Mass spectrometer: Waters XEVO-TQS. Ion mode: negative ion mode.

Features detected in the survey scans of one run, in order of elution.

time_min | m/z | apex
14.07 | 133.223 | 2.8e6
14.07 | 232.519 | 2.3e6
14.07 | 173.685 | 1.9e6
14.07 | 133.351 | 1.4e6
14.07 | 233.928 | 1.3e6
14.07 | 174.261 | 1.1e6
14.07 | 99.098 | 9.8e5
14.07 | 74.896 | 9.2e5
14.11 | 174.965 | 3.3e6
14.11 | 90.070 | 1.6e6
14.11 | 134.759 | 1.2e6
14.11 | 164.786 | 1.1e6
14.11 | 292.312 | 9.9e5
14.11 | 78.930 | 9.7e5
14.11 | 179.254 | 9.5e5
14.11 | 108.061 | 8.7e5
14.16 | 292.697 | 1.8e6
14.16 | 293.017 | 1.6e6
14.16 | 132.582 | 1.6e6
14.16 | 95.833 | 1.4e6
14.16 | 159.280 | 9.2e5
14.16 | 119.906 | 7.6e5
14.16 | 133.863 | 7.4e5
14.16 | 174.325 | 6.7e5
14.20 | 292.505 | 2.0e6
14.20 | 293.273 | 1.3e6
14.20 | 283.094 | 1.1e6
14.20 | 136.232 | 1.0e6
14.20 | 173.621 | 9.6e5
14.20 | 82.772 | 8.0e5
14.20 | 257.103 | 7.9e5
14.20 | 94.424 | 7.5e5
14.25 | 233.096 | 3.1e6
14.25 | 94.488 | 2.8e6
14.25 | 175.157 | 2.7e6
14.25 | 176.117 | 1.6e6
14.25 | 173.557 | 1.5e6
14.25 | 186.041 | 1.1e6
14.25 | 98.586 | 1.1e6
14.25 | 165.042 | 8.4e5
14.25 | 283.222 | 8.3e5
14.25 | 96.089 | 7.3e5
14.29 | 232.583 | 2.9e6
14.29 | 119.201 | 2.1e6
14.29 | 234.696 | 1.4e6
14.29 | 138.985 | 1.3e6
14.29 | 199.101 | 1.2e6
14.29 | 171.956 | 9.7e5
14.29 | 310.941 | 6.8e5
14.33 | 254.926 | 2.5e6
14.33 | 254.990 | 2.4e6
14.33 | 194.748 | 1.5e6
14.33 | 156.015 | 1.3e6
14.33 | 174.133 | 1.1e6
14.33 | 197.885 | 1.1e6
14.33 | 76.881 | 7.7e5
14.38 | 175.221 | 2.8e6
14.38 | 233.224 | 2.3e6
14.38 | 216.642 | 1.5e6
14.38 | 282.966 | 1.5e6
14.38 | 95.961 | 1.4e6
14.38 | 191.034 | 1.3e6
14.38 | 134.823 | 1.1e6
14.38 | 293.081 | 1.0e6
14.38 | 194.619 | 9.8e5
14.38 | 97.689 | 6.9e5
14.42 | 175.349 | 1.6e6
14.42 | 235.144 | 1.0e6
14.47 | 135.143 | 1.6e6
14.47 | 173.941 | 1.6e6
14.47 | 132.070 | 1.2e6
14.47 | 292.377 | 1.2e6
14.47 | 195.004 | 1.1e6
14.47 | 217.219 | 1.1e6
14.47 | 132.518 | 1.1e6
14.47 | 198.909 | 1.0e6
14.47 | 96.025 | 1.0e6
14.47 | 77.265 | 9.8e5
14.47 | 197.949 | 9.2e5
14.47 | 118.625 | 8.7e5
14.47 | 215.106 | 8.3e5
14.47 | 107.805 | 8.0e5
14.47 | 72.720 | 7.3e5
14.51 | 65.677 | 4.1e6
14.51 | 166.706 | 1.5e6
14.51 | 97.177 | 1.4e6
14.51 | 147.820 | 1.1e6
14.51 | 216.963 | 1.0e6
14.51 | 292.441 | 1.0e6
14.51 | 164.914 | 9.8e5
14.51 | 155.374 | 9.5e5
14.51 | 266.961 | 9.0e5
14.51 | 143.978 | 9.0e5
14.51 | 97.945 | 7.7e5
14.55 | 66.061 | 3.5e6
14.55 | 174.837 | 2.8e6
14.55 | 173.685 | 1.3e6
14.55 | 282.838 | 1.2e6
14.55 | 96.153 | 1.0e6
14.55 | 96.217 | 9.7e5
14.60 | 65.997 | 1.7e6
14.60 | 167.218 | 1.6e6
14.60 | 256.718 | 1.1e6
14.60 | 166.898 | 1.1e6
14.60 | 256.783 | 9.0e5
14.64 | 66.189 | 4.2e6
14.64 | 117.281 | 3.3e6
14.64 | 65.933 | 2.8e6
14.64 | 66.125 | 2.6e6
14.64 | 66.253 | 2.4e6
14.64 | 232.391 | 1.4e6
14.64 | 116.512 | 1.3e6
14.64 | 150.125 | 1.0e6
14.69 | 117.025 | 4.1e6
14.69 | 65.741 | 2.4e6
14.69 | 65.805 | 1.7e6
14.69 | 136.872 | 1.4e6
14.69 | 156.079 | 1.3e6
14.69 | 135.079 | 1.2e6
14.69 | 283.286 | 1.0e6
14.69 | 195.196 | 9.7e5
14.73 | 174.709 | 3.2e6
14.73 | 133.223 | 2.1e6
14.73 | 174.133 | 1.5e6
14.73 | 96.921 | 1.5e6
14.73 | 282.902 | 1.3e6
14.73 | 131.174 | 1.1e6
14.73 | 158.703 | 1.0e6
14.77 | 122.979 | 9.4e5
14.77 | 174.453 | 9.3e5
14.82 | 232.711 | 2.4e6
14.82 | 232.519 | 2.1e6
14.82 | 95.897 | 8.0e5
14.86 | 199.037 | 1.5e6
14.86 | 120.994 | 1.2e6
14.86 | 58.506 | 9.5e5
14.86 | 123.235 | 8.0e5
14.91 | 310.941 | 1.4e6
14.95 | 164.978 | 1.6e6
14.95 | 165.106 | 1.5e6
14.95 | 137.192 | 1.2e6
14.95 | 194.171 | 7.3e5
14.99 | 65.101 | 1.5e6
14.99 | 105.820 | 1.4e6
14.99 | 167.154 | 1.2e6
14.99 | 165.042 | 1.2e6
14.99 | 166.642 | 1.2e6
14.99 | 157.743 | 1.0e6
14.99 | 176.886 | 1.0e6
14.99 | 122.915 | 8.4e5
15.04 | 65.869 | 2.4e6
15.04 | 122.146 | 2.3e6
15.04 | 157.103 | 1.5e6
15.04 | 165.234 | 1.5e6
15.04 | 214.850 | 1.4e6
15.08 | 198.973 | 1.9e6
15.08 | 256.911 | 1.5e6
15.08 | 165.938 | 1.5e6
15.08 | 159.088 | 1.3e6
15.12 | 256.783 | 2.5e6
15.12 | 174.069 | 2.0e6
15.17 | 173.749 | 2.6e6
15.17 | 295.129 | 2.0e6
15.17 | 106.973 | 2.0e6
15.17 | 174.197 | 1.8e6
15.17 | 269.074 | 1.7e6
15.21 | 312.094 | 5.0e6
15.21 | 310.557 | 4.5e6
15.21 | 255.886 | 3.5e6
15.21 | 256.398 | 3.1e6
15.21 | 241.098 | 2.8e6
15.21 | 309.149 | 2.4e6
15.21 | 157.167 | 1.8e6
15.21 | 309.981 | 1.6e6
15.21 | 268.946 | 1.5e6
15.26 | 421.496 | 4.5e6
15.26 | 334.884 | 2.8e6
15.26 | 336.996 | 2.7e6
15.26 | 307.036 | 2.4e6
15.26 | 166.706 | 2.4e6
15.30 | 173.813 | 2.5e6
15.30 | 256.590 | 2.5e6
15.30 | 257.167 | 2.3e6
15.30 | 320.736 | 2.2e6
15.30 | 166.898 | 2.0e6
15.30 | 173.428 | 1.7e6
15.30 | 135.847 | 1.7e6
15.30 | 170.996 | 1.6e6
15.30 | 242.250 | 1.6e6
15.34 | 233.096 | 4.2e6
15.34 | 194.748 | 4.2e6
15.34 | 173.364 | 3.9e6
15.34 | 194.876 | 3.9e6
15.34 | 256.975 | 2.1e6
15.34 | 175.093 | 1.9e6
15.34 | 166.834 | 1.3e6
15.39 | 194.940 | 4.9e6
15.39 | 195.004 | 3.9e6
15.39 | 233.224 | 3.5e6
15.39 | 292.377 | 2.1e6
15.39 | 397.746 | 1.7e6
15.39 | 398.066 | 1.3e6
15.43 | 155.118 | 4.9e6
15.43 | 232.775 | 4.7e6
15.43 | 154.542 | 4.5e6
15.43 | 154.414 | 3.5e6
15.43 | 154.478 | 3.5e6
15.43 | 155.310 | 3.0e6
15.43 | 178.870 | 2.5e6
15.43 | 174.133 | 2.2e6
15.43 | 156.975 | 2.2e6
15.43 | 197.885 | 2.1e6
15.43 | 257.231 | 2.0e6
15.43 | 166.770 | 1.8e6
15.43 | 173.877 | 1.8e6
15.43 | 233.288 | 1.7e6
15.43 | 178.550 | 1.2e6
15.48 | 232.903 | 4.1e6
15.48 | 232.583 | 3.9e6
15.48 | 195.132 | 3.6e6
15.48 | 194.619 | 3.6e6
15.48 | 194.555 | 3.5e6
15.48 | 172.404 | 3.5e6
15.48 | 156.911 | 1.5e6
15.52 | 232.839 | 4.8e6
15.52 | 233.160 | 4.3e6
15.52 | 232.647 | 3.8e6
15.52 | 214.978 | 2.5e6
15.52 | 214.786 | 2.2e6
15.52 | 214.914 | 1.9e6
15.52 | 220.548 | 1.7e6
15.52 | 86.741 | 1.6e6
15.52 | 94.424 | 1.4e6
15.56 | 256.718 | 3.7e6
15.56 | 194.491 | 2.5e6
15.56 | 178.614 | 2.5e6
15.56 | 95.384 | 2.0e6
15.56 | 179.254 | 1.7e6
15.56 | 196.412 | 1.7e6
15.56 | 310.429 | 1.6e6
15.56 | 310.621 | 1.6e6
15.56 | 215.170 | 1.4e6
15.56 | 123.811 | 1.2e6
15.56 | 224.965 | 1.2e6
15.61 | 196.540 | 4.3e6
15.61 | 232.711 | 4.1e6
15.61 | 196.476 | 3.3e6
15.61 | 167.026 | 2.8e6
15.61 | 212.929 | 1.7e6
15.61 | 214.594 | 1.6e6
15.61 | 170.932 | 1.4e6
15.61 | 257.295 | 1.4e6
15.61 | 225.029 | 1.4e6
15.61 | 214.722 | 1.4e6
15.61 | 86.869 | 1.3e6
15.61 | 213.121 | 1.3e6
15.61 | 173.557 | 1.3e6
15.61 | 454.206 | 1.2e6
15.65 | 450.366 | 4.9e6
15.65 | 450.494 | 4.9e6
15.65 | 449.917 | 4.2e6
15.65 | 449.789 | 3.9e6
15.65 | 450.109 | 3.9e6
15.65 | 194.812 | 3.5e6
15.65 | 232.455 | 3.4e6
15.65 | 450.302 | 3.4e6
15.65 | 449.981 | 3.4e6
15.65 | 450.686 | 2.6e6
15.65 | 450.558 | 2.6e6
15.65 | 256.847 | 2.4e6
15.65 | 62.283 | 2.3e6
15.65 | 214.850 | 2.0e6
15.65 | 451.710 | 1.2e6
15.70 | 450.173 | 4.2e6
15.70 | 179.190 | 2.5e6
15.70 | 451.198 | 2.1e6
15.70 | 452.094 | 2.1e6
15.70 | 165.042 | 1.8e6
15.70 | 451.902 | 1.8e6
15.70 | 452.414 | 1.8e6
15.70 | 451.262 | 1.7e6
15.70 | 268.946 | 1.1e6
15.74 | 195.196 | 2.9e6
15.74 | 452.030 | 2.0e6
15.74 | 224.773 | 1.5e6
15.74 | 61.515 | 1.5e6
15.74 | 452.542 | 1.4e6
15.74 | 214.530 | 1.2e6
15.74 | 96.089 | 1.2e6
15.78 | 195.260 | 2.1e6
15.78 | 198.077 | 2.0e6
15.78 | 241.866 | 1.6e6
15.78 | 213.057 | 1.6e6
15.78 | 135.783 | 1.4e6
15.83 | 194.684 | 3.0e6
15.83 | 452.222 | 2.5e6
15.83 | 203.646 | 1.9e6
15.83 | 397.938 | 1.5e6
15.83 | 311.390 | 1.3e6
15.87 | 195.068 | 3.9e6
15.87 | 215.042 | 2.5e6
15.87 | 95.384 | 1.9e6
15.87 | 339.109 | 1.6e6
15.87 | 370.796 | 1.4e6
15.87 | 371.116 | 1.3e6
15.92 | 248.844 | 1.8e6
15.92 | 197.949 | 1.8e6
15.92 | 94.424 | 1.7e6
15.92 | 339.365 | 1.6e6
15.92 | 454.142 | 1.5e6
15.92 | 249.292 | 1.4e6
15.92 | 204.159 | 1.0e6
15.96 | 257.039 | 2.2e6
15.96 | 87.317 | 1.6e6
15.96 | 212.737 | 1.6e6
15.96 | 454.078 | 1.4e6
16.00 | 294.809 | 2.1e6
16.00 | 197.500 | 2.1e6
16.00 | 198.973 | 1.5e6
16.00 | 292.825 | 1.5e6
16.00 | 197.885 | 1.4e6
16.00 | 256.334 | 1.3e6
16.00 | 198.781 | 1.3e6
16.00 | 199.101 | 1.2e6
16.05 | 256.526 | 2.3e6
16.05 | 311.005 | 2.2e6
16.05 | 267.922 | 2.1e6
16.05 | 174.005 | 2.0e6
16.05 | 425.272 | 1.9e6
16.05 | 198.141 | 1.6e6
16.05 | 225.221 | 1.1e6
16.05 | 225.093 | 1.1e6
16.05 | 324.641 | 1.1e6
16.09 | 86.997 | 1.6e6
16.09 | 325.281 | 1.3e6
16.09 | 241.610 | 1.0e6
16.13 | 170.740 | 2.2e6
16.13 | 59.402 | 1.8e6
16.13 | 362.986 | 1.7e6
16.13 | 265.169 | 1.5e6
16.13 | 212.801 | 1.1e6
16.13 | 239.241 | 9.4e5
16.18 | 215.106 | 2.0e6
16.18 | 119.393 | 1.7e6
16.18 | 397.810 | 1.7e6
16.18 | 425.144 | 1.5e6
16.18 | 424.824 | 1.3e6
16.18 | 248.524 | 1.1e6
16.22 | 214.786 | 2.2e6
16.22 | 398.131 | 2.1e6
16.27 | 171.252 | 2.0e6
16.27 | 425.016 | 1.5e6
16.27 | 198.909 | 1.4e6
16.31 | 215.234 | 1.4e6
16.31 | 203.966 | 1.3e6
16.31 | 212.609 | 1.3e6
16.31 | 61.195 | 1.2e6
16.31 | 239.049 | 1.1e6
16.31 | 310.429 | 1.1e6
16.35 | 114.464 | 2.9e6
16.35 | 220.612 | 2.6e6
16.35 | 310.685 | 1.3e6
16.35 | 220.548 | 1.2e6
16.35 | 346.919 | 9.2e5
16.40 | 158.896 | 2.6e6
16.40 | 171.124 | 1.9e6
16.40 | 76.433 | 1.9e6
16.40 | 212.865 | 1.6e6
16.40 | 241.354 | 1.5e6
16.40 | 424.888 | 1.3e6
16.40 | 308.829 | 1.1e6
16.44 | 135.847 | 1.6e6
16.44 | 179.190 | 1.3e6
16.44 | 269.266 | 1.2e6
16.44 | 322.913 | 1.1e6
16.44 | 241.610 | 9.2e5
16.49 | 215.042 | 1.8e6
16.49 | 241.738 | 1.8e6
16.49 | 249.100 | 1.6e6
16.49 | 157.103 | 1.3e6
16.49 | 125.924 | 1.2e6
16.49 | 424.760 | 1.2e6
16.53 | 156.975 | 2.4e6
16.53 | 225.157 | 2.0e6
16.53 | 214.850 | 1.5e6
16.53 | 185.080 | 1.1e6
16.57 | 284.246 | 1.8e6
16.57 | 248.652 | 1.7e6
16.57 | 197.821 | 1.6e6
16.57 | 398.003 | 1.3e6
16.57 | 240.842 | 1.3e6
16.62 | 339.237 | 3.0e6
16.62 | 118.497 | 1.5e6
16.66 | 225.093 | 1.7e6
16.66 | 424.696 | 1.7e6
16.66 | 311.390 | 1.7e6
16.66 | 324.769 | 1.6e6
16.66 | 205.759 | 1.3e6
16.71 | 159.024 | 1.9e6
16.71 | 227.078 | 1.8e6
